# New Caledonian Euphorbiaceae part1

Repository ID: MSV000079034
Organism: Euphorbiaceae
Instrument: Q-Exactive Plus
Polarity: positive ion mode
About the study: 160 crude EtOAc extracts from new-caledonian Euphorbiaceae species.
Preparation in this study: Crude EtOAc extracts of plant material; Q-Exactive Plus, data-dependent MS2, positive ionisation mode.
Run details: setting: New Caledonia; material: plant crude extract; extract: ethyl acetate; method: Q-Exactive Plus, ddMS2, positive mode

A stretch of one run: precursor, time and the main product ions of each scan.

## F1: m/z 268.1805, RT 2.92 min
[74.097 10000]
[195.091 4644]
[268.180 1409]
[175.123 1222]
[196.095 356]
[64.054 333]

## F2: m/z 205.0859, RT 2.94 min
[145.065 10000]
[173.060 5737]
[117.070 4397]
[155.060 1901]
[190.062 1311]
[115.054 861]
[205.085 718]
[161.059 635]
[146.068 592]
[174.063 476]
[64.002 384]

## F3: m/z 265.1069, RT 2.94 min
[173.060 10000]
[145.065 5581]
[217.086 5332]
[205.086 3599]
[190.062 2966]
[117.070 2009]
[203.070 1103]
[174.064 893]
[114.091 453]
[218.090 439]
[247.095 424]
[159.081 380]
[187.075 358]
[131.085 356]
[157.065 343]
[146.068 315]
[191.067 309]

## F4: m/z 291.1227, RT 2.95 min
[249.112 10000]
[231.101 6895]
[291.123 4282]
[187.075 2703]
[216.078 2167]
[159.080 1971]
[189.090 1683]
[171.081 1456]
[170.072 1453]
[199.075 1034]
[204.078 842]
[131.086 729]
[105.034 729]
[161.096 723]
[198.068 717]
[143.086 712]
[250.115 650]
[221.118 604]
[219.101 396]
[153.070 345]
[232.106 323]
[157.065 314]
[217.084 301]

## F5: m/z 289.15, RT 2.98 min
[195.091 10000]
[289.152 2231]
[196.095 2181]
[94.065 1027]

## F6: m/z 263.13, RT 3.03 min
[175.075 10000]
[171.080 4854]
[143.085 3311]
[203.107 1774]
[177.091 1565]
[202.094 1489]
[220.105 922]
[176.078 715]
[190.094 581]
[201.090 343]
[172.084 343]
[128.062 301]

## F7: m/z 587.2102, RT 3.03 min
[587.209 10000]
[114.091 872]
[203.052 838]
[407.145 603]
[425.151 491]
[141.053 471]
[431.349 421]

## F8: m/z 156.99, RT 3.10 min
[115.964 10000]
[125.002 7998]
[106.992 6313]
[74.938 2651]
[97.008 2366]
[133.974 1802]
[126.955 1030]
[78.997 984]
[92.948 931]
[53.940 885]
[110.071 673]
[133.950 613]
[72.938 528]
[114.965 470]
[113.964 417]
[144.965 338]

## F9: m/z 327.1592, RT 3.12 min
[137.059 10000]
[163.075 6909]
[133.064 4294]
[131.049 2240]
[151.075 1512]
[135.080 1031]
[145.064 914]
[121.065 787]
[175.075 551]
[103.054 543]
[263.106 461]
[235.111 452]
[138.063 448]
[105.070 435]
[164.078 374]
[157.064 352]
[189.090 324]
[95.086 313]

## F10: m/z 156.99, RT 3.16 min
[115.964 10000]
[125.002 9727]
[106.992 6851]
[74.938 2937]
[97.008 2913]
[133.974 1954]
[126.955 1425]
[78.997 1216]
[92.948 1144]
[53.940 1019]
[110.071 650]
[133.950 643]
[113.964 602]
[72.938 475]
[114.966 431]
[144.966 406]

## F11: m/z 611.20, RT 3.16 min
[209.044 10000]
[151.075 3450]
[235.096 2338]
[95.049 465]
[123.044 462]
[210.048 450]
[89.060 450]
[251.053 365]
[233.043 347]
[199.076 346]
[275.055 340]
[67.055 339]
[217.087 332]
[247.060 322]
[114.091 318]
[139.075 311]
[201.091 309]
[105.033 306]
[83.049 300]

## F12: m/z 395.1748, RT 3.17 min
[98.097 10000]
[311.116 5249]
[182.154 1558]
[312.120 375]
[99.100 357]

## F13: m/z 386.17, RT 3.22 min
[310.119 10000]
[311.123 4949]
[354.145 2927]
[355.149 1884]
[339.122 539]
[312.125 521]

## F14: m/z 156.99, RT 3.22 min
[115.964 10000]
[125.002 8716]
[106.992 6562]
[74.938 3086]
[97.008 2727]
[133.974 1976]
[126.955 1188]
[78.997 1140]
[92.948 972]
[53.940 843]
[133.950 710]
[110.071 673]
[113.964 483]
[144.966 455]
[72.938 441]
[114.966 331]

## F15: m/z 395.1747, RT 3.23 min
[98.097 10000]
[311.117 5425]
[182.154 1714]
[312.119 488]

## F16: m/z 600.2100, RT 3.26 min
[137.059 10000]
[600.210 9702]
[182.800 4670]

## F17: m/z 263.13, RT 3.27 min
[175.075 10000]
[171.080 5063]
[143.085 3501]
[203.106 1824]
[177.090 1560]
[176.078 629]
[202.094 564]
[172.083 453]
[128.062 418]
[220.105 396]

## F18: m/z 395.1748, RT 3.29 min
[98.097 10000]
[311.116 5591]
[182.154 1753]
[312.120 473]
[99.100 345]

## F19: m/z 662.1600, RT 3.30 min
[327.086 10000]
[297.039 4670]
[341.029 2585]
[328.089 2576]
[245.080 2412]
[179.070 2129]
[245.008 1541]
[311.090 1385]
[298.041 1129]
[139.039 892]
[299.090 778]
[342.033 772]
[465.081 750]
[299.053 747]
[419.073 714]
[315.050 686]
[299.017 644]
[309.074 621]
[475.103 620]
[246.084 530]
[377.064 468]
[355.079 439]
[217.085 424]
[313.034 421]
[312.095 372]
[457.090 356]
[329.096 337]

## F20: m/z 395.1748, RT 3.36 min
[98.097 10000]
[311.116 5322]
[182.153 1426]
[99.100 444]
[312.118 387]
[57.070 304]

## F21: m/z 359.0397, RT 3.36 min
[344.015 10000]
[359.039 7671]
[326.005 3726]
[329.028 2438]
[301.033 1083]
[345.019 902]
[275.078 900]
[298.011 668]
[64.095 501]
[311.018 429]
[64.091 421]

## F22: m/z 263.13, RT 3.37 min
[175.075 10000]
[171.080 5244]
[143.085 3228]
[203.106 1509]
[177.090 1492]
[176.078 746]
[202.094 561]
[123.044 322]

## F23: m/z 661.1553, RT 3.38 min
[327.085 10000]
[297.038 5103]
[341.029 2617]
[245.080 2031]
[179.070 1804]
[245.008 1595]
[65.097 1041]
[311.091 979]
[315.048 911]
[475.101 823]
[465.083 820]
[328.089 765]
[299.053 690]
[309.076 682]
[139.038 458]
[299.019 447]
[419.074 428]
[355.081 415]
[299.090 386]
[309.042 371]

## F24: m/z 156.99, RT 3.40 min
[115.964 10000]
[125.002 7456]
[106.992 5454]
[74.938 2974]
[97.008 2294]
[133.974 2003]
[126.955 1076]
[78.997 1053]
[92.948 1004]
[53.940 837]
[110.071 566]
[133.950 522]
[113.963 430]
[72.938 404]
[114.965 395]
[144.966 343]

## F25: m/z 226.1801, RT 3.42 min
[180.174 10000]
[83.086 7695]
[81.070 7100]
[95.086 6021]
[163.148 5938]
[97.101 4299]
[107.086 4207]
[121.101 3945]
[226.180 3623]
[69.070 3242]
[93.070 2754]
[55.055 2391]
[67.055 2384]
[111.081 2219]
[100.076 1830]
[181.158 1721]
[124.112 1675]
[57.070 1624]
[97.065 1565]
[110.097 1448]
[109.101 1396]
[114.091 1366]
[71.086 1356]
[79.055 1265]
[173.132 1249]
[138.128 1179]
[198.185 1024]
[181.178 967]

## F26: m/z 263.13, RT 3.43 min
[175.075 10000]
[171.080 5054]
[143.085 3662]
[203.107 1709]
[177.091 1639]
[176.078 743]
[64.008 624]
[172.084 417]
[128.062 374]
[202.095 343]
[188.083 338]

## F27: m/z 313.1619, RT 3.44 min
[313.160 10000]
[137.059 2553]
[218.867 1185]
[189.091 1114]
[296.117 1017]
[308.898 828]
[197.097 759]
[151.075 690]
[90.017 645]
[109.866 620]
[78.060 576]

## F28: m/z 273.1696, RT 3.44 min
[125.096 10000]
[97.101 9824]
[107.086 3381]
[83.086 2815]
[55.055 1998]
[135.080 1741]
[57.034 1703]
[67.055 1517]
[79.055 1127]
[189.112 1009]
[153.091 980]
[171.101 942]
[109.101 919]
[69.034 905]
[93.070 905]
[81.070 681]
[69.070 509]

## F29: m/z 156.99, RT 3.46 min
[115.964 10000]
[125.002 7217]
[106.992 5410]
[74.938 3120]
[97.008 2334]
[133.974 2214]
[78.997 963]
[92.948 958]
[126.955 925]
[53.940 639]
[110.071 583]
[133.950 510]
[72.937 462]
[113.964 439]
[144.966 341]
[114.966 312]

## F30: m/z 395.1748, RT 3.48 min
[98.097 10000]
[311.116 5205]
[182.153 1310]
[114.091 467]
[312.119 402]
